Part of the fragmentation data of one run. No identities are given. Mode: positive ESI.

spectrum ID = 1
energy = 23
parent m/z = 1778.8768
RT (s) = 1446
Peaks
202.0887 / 100;
164.5273 / 60;
253.1617 / 56;
353.1714 / 55;
857.4944 / 54;
913.7583 / 53;
181.1497 / 52

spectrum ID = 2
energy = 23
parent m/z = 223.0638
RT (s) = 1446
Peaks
223.0635 / 100;
127.9594 / 19;
172.2126 / 19;
134.9708 / 17;
123.0604 / 17;
68.0930 / 16;
121.0856 / 16

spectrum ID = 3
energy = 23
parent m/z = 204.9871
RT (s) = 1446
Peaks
204.9870 / 100;
84.0486 / 15;
94.0437 / 13;
88.9782 / 13;
152.9758 / 13;
138.0829 / 12

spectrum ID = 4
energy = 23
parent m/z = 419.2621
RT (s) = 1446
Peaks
335.4931 / 100;
223.4301 / 94;
73.5394 / 90;
98.6154 / 89;
251.7964 / 84;
103.4560 / 84;
153.5530 / 80;
102.1928 / 80;
51.2536 / 80;
380.5654 / 79;
213.4376 / 77;
104.3651 / 77;
50.4755 / 76;
75.8429 / 75;
71.3689 / 72

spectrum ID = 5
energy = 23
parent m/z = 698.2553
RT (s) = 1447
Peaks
295.1025 / 100;
239.0948 / 96;
221.0846 / 91;
241.8443 / 66;
369.1210 / 63;
75.0853 / 60;
88.9782 / 48

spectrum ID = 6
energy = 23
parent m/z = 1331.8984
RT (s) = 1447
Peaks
1047.8683 / 100;
643.9813 / 89;
220.2216 / 84;
330.0260 / 83;
630.7922 / 83;
153.8186 / 79;
166.1936 / 78;
225.8876 / 76;
458.7965 / 76

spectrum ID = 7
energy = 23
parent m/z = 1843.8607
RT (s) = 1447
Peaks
1272.0211 / 100;
317.3622 / 89;
846.5987 / 88;
1322.4119 / 86;
189.6729 / 85;
642.1174 / 84;
273.8683 / 78;
1315.4215 / 75;
242.6204 / 75;
183.3935 / 74;
279.0573 / 72

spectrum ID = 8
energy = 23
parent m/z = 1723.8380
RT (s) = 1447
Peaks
458.0991 / 100;
200.7731 / 99;
280.5491 / 97;
1002.3585 / 95;
307.1437 / 88;
484.7770 / 88;
736.7614 / 88;
305.7538 / 85;
164.7482 / 83;
450.7379 / 82;
191.8932 / 79;
231.8078 / 77

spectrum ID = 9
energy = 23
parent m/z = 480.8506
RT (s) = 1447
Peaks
244.9288 / 100;
179.8584 / 86;
57.9917 / 82;
102.8895 / 80;
74.0731 / 78;
262.1118 / 75

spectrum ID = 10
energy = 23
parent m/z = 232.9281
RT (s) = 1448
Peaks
232.9286 / 100;
194.2014 / 93;
122.8344 / 76

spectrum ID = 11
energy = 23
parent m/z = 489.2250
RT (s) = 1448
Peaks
489.2244 / 100;
140.3345 / 8;
126.9832 / 8;
64.4826 / 8;
77.2439 / 8;
102.5391 / 8;
337.4757 / 7;
153.9560 / 7;
149.6550 / 7

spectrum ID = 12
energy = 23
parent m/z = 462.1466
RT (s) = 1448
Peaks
103.9357 / 100;
120.8438 / 85;
62.0049 / 77;
70.9986 / 77

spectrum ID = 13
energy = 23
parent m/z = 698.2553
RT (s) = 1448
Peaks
528.4656 / 100;
441.5341 / 99;
111.8730 / 99;
239.0946 / 95

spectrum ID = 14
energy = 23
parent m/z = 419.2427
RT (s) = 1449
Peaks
202.0655 / 100;
88.9780 / 55;
272.2621 / 55;
339.4192 / 53;
272.2819 / 52;
75.0139 / 50;
137.9320 / 49;
366.1813 / 49;
113.8889 / 46;
282.9058 / 46

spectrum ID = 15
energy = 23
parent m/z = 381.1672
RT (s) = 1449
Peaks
381.1669 / 100;
65.7465 / 8;
124.7116 / 7;
199.1991 / 7;
72.2510 / 7;
175.4848 / 7;
184.6282 / 6;
199.8960 / 6;
54.1550 / 6;
76.1325 / 6;
71.2883 / 6

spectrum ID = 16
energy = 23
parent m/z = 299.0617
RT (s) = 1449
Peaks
299.0628 / 100;
195.8250 / 87;
251.1730 / 72;
121.9428 / 70

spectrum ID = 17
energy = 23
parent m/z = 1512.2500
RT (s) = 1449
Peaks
202.0888 / 100;
173.0140 / 72;
217.4095 / 68;
1441.4004 / 64;
769.1631 / 58;
241.2852 / 57

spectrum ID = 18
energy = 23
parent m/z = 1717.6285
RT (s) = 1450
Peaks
898.7743 / 100;
927.6902 / 93;
1488.0493 / 84;
965.6323 / 77;
331.6741 / 75

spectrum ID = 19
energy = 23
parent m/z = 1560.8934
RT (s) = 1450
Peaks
1167.3353 / 100;
468.3019 / 93;
676.9810 / 86;
807.1793 / 82;
1147.1996 / 79;
668.7391 / 78;
341.3896 / 76;
287.1137 / 71

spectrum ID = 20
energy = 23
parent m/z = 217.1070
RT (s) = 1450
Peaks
217.1068 / 100;
202.0887 / 25;
155.0702 / 22

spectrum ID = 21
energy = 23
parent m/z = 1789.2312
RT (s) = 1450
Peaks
364.0964 / 100;
1144.6342 / 96;
1527.3336 / 94;
264.1748 / 93;
1036.0879 / 89;
1097.6611 / 87;
299.9468 / 87;
492.1511 / 86;
1324.3739 / 83

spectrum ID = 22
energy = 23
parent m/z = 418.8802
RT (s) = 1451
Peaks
276.2006 / 100;
64.0624 / 95;
246.8053 / 89;
109.1154 / 89;
304.2976 / 83;
53.0149 / 80

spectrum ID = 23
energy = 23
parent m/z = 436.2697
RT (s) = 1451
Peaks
202.0656 / 100;
61.9192 / 61;
131.0560 / 60;
125.0008 / 57;
78.1085 / 54;
103.9752 / 53

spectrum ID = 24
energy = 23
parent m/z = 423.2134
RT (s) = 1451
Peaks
423.2144 / 100;
369.8258 / 9;
134.1285 / 8;
174.8241 / 8;
84.9605 / 8;
50.9284 / 8;
80.9560 / 8

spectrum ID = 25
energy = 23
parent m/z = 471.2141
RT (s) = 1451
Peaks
471.2144 / 100;
77.2013 / 29;
238.4911 / 28;
67.4424 / 28;
70.0574 / 26;
56.9662 / 26;
75.1851 / 25;
98.5224 / 25

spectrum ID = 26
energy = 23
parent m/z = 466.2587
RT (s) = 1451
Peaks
56.6910 / 100;
257.5305 / 94;
110.6356 / 86;
53.3744 / 85;
274.3951 / 83;
236.2073 / 78;
54.0986 / 76;
55.1489 / 74;
55.2021 / 74;
52.4348 / 70

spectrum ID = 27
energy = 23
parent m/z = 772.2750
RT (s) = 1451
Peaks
234.0714 / 100;
717.9523 / 88;
734.6744 / 86;
98.0047 / 86;
628.6982 / 81;
638.9057 / 74;
178.8312 / 70

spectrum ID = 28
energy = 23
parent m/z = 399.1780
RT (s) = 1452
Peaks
399.1779 / 100;
64.9850 / 2;
71.9183 / 2;
288.1887 / 2;
132.8673 / 2

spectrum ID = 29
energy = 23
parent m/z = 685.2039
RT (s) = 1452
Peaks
432.0864 / 100;
431.0866 / 77;
430.0897 / 65;
357.0668 / 37;
356.0693 / 31;
362.0271 / 27;
76.0542 / 27;
469.6639 / 25;
429.0879 / 24;
88.9782 / 22;
557.8687 / 22;
270.0804 / 21;
79.0577 / 21;
668.2614 / 20

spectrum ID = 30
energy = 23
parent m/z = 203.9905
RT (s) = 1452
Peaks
203.9905 / 100;
135.0943 / 16;
192.0903 / 15;
58.9374 / 14

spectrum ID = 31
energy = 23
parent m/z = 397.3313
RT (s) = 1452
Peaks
397.3315 / 100;
107.1361 / 33;
83.0290 / 32;
306.9406 / 32;
230.0171 / 31;
62.9731 / 29;
328.3445 / 29;
311.2273 / 29;
201.0960 / 29

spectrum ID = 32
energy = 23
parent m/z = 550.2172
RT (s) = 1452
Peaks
219.5423 / 100;
162.4213 / 75;
187.7720 / 75;
106.4522 / 73;
158.8547 / 72;
504.2082 / 67;
65.8472 / 66;
243.5283 / 64

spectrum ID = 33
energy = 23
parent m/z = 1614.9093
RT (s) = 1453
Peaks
1185.6160 / 100;
1307.4418 / 97;
599.8851 / 91;
190.4955 / 90;
172.0521 / 90;
572.2897 / 89;
790.6465 / 89;
178.5386 / 83;
846.5227 / 82;
427.1161 / 82;
284.8514 / 80

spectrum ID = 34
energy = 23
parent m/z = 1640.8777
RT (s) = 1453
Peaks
202.0658 / 100;
197.4979 / 73;
930.0450 / 65

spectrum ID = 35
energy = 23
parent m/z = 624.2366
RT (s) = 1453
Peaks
141.9445 / 100;
590.3027 / 95;
192.2392 / 95;
253.8093 / 95;
465.3257 / 89;
448.3369 / 87;
606.1455 / 84;
80.8966 / 78

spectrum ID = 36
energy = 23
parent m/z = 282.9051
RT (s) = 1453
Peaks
138.7547 / 100;
184.6658 / 100;
56.7072 / 97;
71.2206 / 94;
70.9394 / 94;
167.8486 / 91;
151.3173 / 91;
84.0843 / 88

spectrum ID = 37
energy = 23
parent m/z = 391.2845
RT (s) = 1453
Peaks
84.3191 / 100;
256.4959 / 98;
257.9552 / 95;
122.0814 / 88;
148.4632 / 84;
65.5522 / 83;
84.9229 / 82;
206.4761 / 81;
188.5620 / 80;
55.4494 / 79;
63.5801 / 79;
209.3469 / 77;
50.6138 / 76;
119.8267 / 76;
68.2211 / 76;
60.1157 / 73;
51.8150 / 71

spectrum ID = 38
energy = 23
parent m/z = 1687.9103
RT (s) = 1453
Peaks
202.0658 / 100;
912.8040 / 79;
1338.8384 / 79;
364.2121 / 77;
230.2688 / 70;
161.5285 / 69;
282.7507 / 62

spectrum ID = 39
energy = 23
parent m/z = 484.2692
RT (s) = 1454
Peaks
484.2755 / 100;
53.9219 / 59;
106.6366 / 57;
102.4718 / 56;
81.7207 / 55;
304.4345 / 53;
73.8398 / 50;
412.5842 / 49;
54.5943 / 49;
331.5359 / 48;
51.8547 / 47;
54.2706 / 47;
57.7269 / 47;
71.5394 / 45

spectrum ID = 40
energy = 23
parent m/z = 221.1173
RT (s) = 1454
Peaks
221.1173 / 100;
90.9766 / 41;
51.0736 / 6;
218.9155 / 6

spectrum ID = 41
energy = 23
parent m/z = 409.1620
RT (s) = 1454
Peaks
409.1631 / 100;
130.0574 / 27;
161.0880 / 23;
234.7597 / 23;
54.0261 / 22;
282.1234 / 22;
350.3092 / 21;
381.0567 / 21;
310.7863 / 20

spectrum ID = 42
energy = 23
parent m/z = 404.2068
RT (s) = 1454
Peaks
311.2850 / 100;
123.0261 / 89;
371.2181 / 88;
311.8151 / 85;
141.1339 / 83

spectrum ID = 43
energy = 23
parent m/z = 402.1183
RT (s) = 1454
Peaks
333.9858 / 100;
166.1850 / 86;
345.9740 / 80;
346.3991 / 79;
357.8649 / 78;
140.9360 / 75;
268.1319 / 74;
342.2214 / 68

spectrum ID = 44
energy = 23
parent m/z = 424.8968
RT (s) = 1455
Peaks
315.0583 / 100;
373.0734 / 94;
64.9603 / 93;
400.8852 / 93;
75.9102 / 88;
160.0330 / 78

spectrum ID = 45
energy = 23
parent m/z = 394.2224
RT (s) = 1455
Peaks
68.0993 / 100;
88.9782 / 99;
115.0629 / 97;
310.8783 / 95;
117.0668 / 93;
328.3582 / 89;
366.1691 / 89;
248.7848 / 86;
332.3606 / 79

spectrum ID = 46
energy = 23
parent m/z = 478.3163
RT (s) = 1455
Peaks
52.6379 / 100;
429.8029 / 97;
66.3602 / 87;
55.4347 / 85;
470.6365 / 85;
113.8662 / 84;
96.4299 / 83;
56.7156 / 83;
311.5248 / 83;
248.6946 / 83;
141.2197 / 81;
166.1065 / 81;
101.5733 / 80

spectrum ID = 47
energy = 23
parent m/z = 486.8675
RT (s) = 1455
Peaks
87.8926 / 100;
172.8047 / 97;
174.9961 / 94;
217.8715 / 90;
142.1331 / 90;
84.0956 / 86;
275.6927 / 82;
143.1783 / 81

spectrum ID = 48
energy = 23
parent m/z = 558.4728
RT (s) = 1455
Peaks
202.0656 / 100;
449.5269 / 60;
87.1053 / 56;
275.2292 / 55;
412.2371 / 55;
143.9788 / 54;
67.8814 / 53;
87.8834 / 50

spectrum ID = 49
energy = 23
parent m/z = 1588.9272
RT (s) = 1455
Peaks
677.8372 / 100;
721.3619 / 93;
690.0949 / 91;
1200.8958 / 90;
301.9526 / 88;
499.9648 / 84;
350.3841 / 82;
317.8647 / 81;
264.1749 / 73

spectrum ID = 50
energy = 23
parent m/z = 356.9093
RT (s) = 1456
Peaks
159.0146 / 100;
169.0069 / 99;
133.0485 / 76

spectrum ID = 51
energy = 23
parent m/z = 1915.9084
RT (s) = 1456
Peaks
1769.3644 / 100;
1392.8400 / 91;
255.4900 / 89;
228.9400 / 86;
935.9295 / 85;
382.0710 / 82;
1540.3523 / 80;
347.6663 / 77

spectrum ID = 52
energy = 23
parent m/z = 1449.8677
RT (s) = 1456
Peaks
202.0889 / 100;
1347.8457 / 75;
490.2329 / 63;
733.1535 / 59;
217.9578 / 50;
255.0929 / 50

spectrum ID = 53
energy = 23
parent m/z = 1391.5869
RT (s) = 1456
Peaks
205.7601 / 100;
1139.4364 / 97;
819.5020 / 96;
389.0654 / 94;
603.9208 / 91;
358.1970 / 81;
158.0355 / 80

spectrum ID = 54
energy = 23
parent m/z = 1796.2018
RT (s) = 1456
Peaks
860.8877 / 100;
438.1385 / 99;
152.5102 / 99;
570.2275 / 99;
164.1615 / 98;
551.6191 / 98;
1647.3612 / 97;
1096.7875 / 96;
240.6245 / 93;
506.7377 / 91;
213.1142 / 90;
162.1431 / 82

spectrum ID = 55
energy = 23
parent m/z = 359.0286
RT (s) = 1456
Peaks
186.0885 / 100;
88.9647 / 99;
130.0042 / 98;
72.9778 / 96;
164.8401 / 96;
94.0290 / 95

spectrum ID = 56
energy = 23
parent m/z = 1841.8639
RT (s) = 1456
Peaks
1133.5449 / 100;
1071.3839 / 97;
734.4980 / 95;
208.4856 / 84;
200.2239 / 79

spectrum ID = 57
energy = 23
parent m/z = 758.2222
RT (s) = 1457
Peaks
299.0617 / 100;
429.0887 / 56;
503.1084 / 49;
415.0365 / 48;
355.0704 / 40;
359.0287 / 35;
281.0510 / 25;
239.0953 / 17;
221.0846 / 12;
167.0556 / 11;
149.0448 / 9;
758.2218 / 7;
295.1031 / 6;
341.0170 / 6;
369.1237 / 5;
225.0428 / 5;
667.3586 / 4;
164.1551 / 4;
250.8007 / 4;
281.9024 / 4;
80.0883 / 4;
382.1031 / 4

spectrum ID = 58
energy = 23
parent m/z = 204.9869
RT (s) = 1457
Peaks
204.9868 / 100;
88.9781 / 26;
114.0487 / 13

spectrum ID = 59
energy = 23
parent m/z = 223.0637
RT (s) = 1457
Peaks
223.0636 / 100;
78.3439 / 14;
80.0307 / 13;
206.3371 / 13;
52.4215 / 12;
49.8039 / 11;
62.1165 / 11;
146.2572 / 11

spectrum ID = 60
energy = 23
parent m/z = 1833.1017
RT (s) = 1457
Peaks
1641.7676 / 100;
538.4182 / 85;
896.4905 / 83;
263.7472 / 78;
200.4505 / 78;
385.2788 / 78;
441.8629 / 75;
202.2154 / 67

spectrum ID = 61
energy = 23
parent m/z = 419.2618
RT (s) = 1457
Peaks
202.0656 / 100;
280.0400 / 81;
350.8941 / 72;
147.8294 / 60;
413.3295 / 58;
294.3501 / 55

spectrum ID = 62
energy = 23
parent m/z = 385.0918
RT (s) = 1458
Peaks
385.0920 / 100;
134.5770 / 11;
152.5237 / 11;
141.0743 / 10;
134.4761 / 10;
113.8856 / 10;
61.7360 / 10;
74.8573 / 10;
121.4102 / 10;
71.6587 / 9;
88.1898 / 9

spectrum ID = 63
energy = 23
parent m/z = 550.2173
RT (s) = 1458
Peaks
80.8721 / 100;
278.9375 / 95;
64.8944 / 86;
376.8133 / 84;
128.9580 / 82;
166.1977 / 80

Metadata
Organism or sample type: Homo sapiens
Mass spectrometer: Thermo Orbitrap Exploris 240
Sample: material: cultured fibroblast cells; time: 24 hours post infection; treatment: HCMV infection (TB40/E-GFP); strain: HFF-hTERT fibroblasts; sample source: Primary human fibroblast cells (HFF)
Project: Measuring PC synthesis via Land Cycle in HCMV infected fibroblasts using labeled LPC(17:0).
